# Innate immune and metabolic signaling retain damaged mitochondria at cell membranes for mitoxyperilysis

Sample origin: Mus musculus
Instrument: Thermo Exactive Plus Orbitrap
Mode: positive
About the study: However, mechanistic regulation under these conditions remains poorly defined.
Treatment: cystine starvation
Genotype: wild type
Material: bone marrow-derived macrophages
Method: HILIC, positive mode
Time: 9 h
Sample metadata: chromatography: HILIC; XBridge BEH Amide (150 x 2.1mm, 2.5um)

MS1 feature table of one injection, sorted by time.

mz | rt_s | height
166.1418 | 713 | 2.7e5
137.0285 | 713 | 2.7e5
426.1683 | 715 | 9.5e5
111.0552 | 715 | 6.9e5
110.0348 | 715 | 4.7e5
124.0869 | 718 | 2.1e6
106.0861 | 718 | 9.7e5
137.0891 | 718 | 6.7e5
559.3227 | 718 | 5.3e5
346.9986 | 718 | 4.0e5
184.1694 | 718 | 3.5e5
128.1068 | 718 | 3.2e5
98.0712 | 718 | 3.1e5
718.0194 | 718 | 3.1e5
240.2065 | 718 | 2.9e5
136.0378 | 718 | 2.1e5
195.0987 | 720 | 2.9e6
210.1346 | 720 | 2.1e6
184.1443 | 720 | 1.7e6
273.0834 | 720 | 1.3e6
137.0037 | 720 | 7.9e5
137.0884 | 720 | 4.9e5
352.1645 | 720 | 4.4e5
86.0599 | 720 | 4.4e5
372.0766 | 720 | 4.0e5
237.1341 | 720 | 3.7e5
289.2262 | 720 | 3.2e5
318.2992 | 720 | 3.1e5
204.0686 | 720 | 2.4e5
293.2689 | 720 | 2.1e5
295.0652 | 722 | 2.1e6
72.0807 | 722 | 2.0e6
292.1434 | 722 | 1.4e6
119.0351 | 722 | 1.3e6
145.1698 | 722 | 1.2e6
196.1694 | 722 | 9.9e5
341.2940 | 722 | 6.6e5
253.1909 | 722 | 5.7e5
208.1693 | 722 | 5.2e5
209.1394 | 722 | 4.5e5
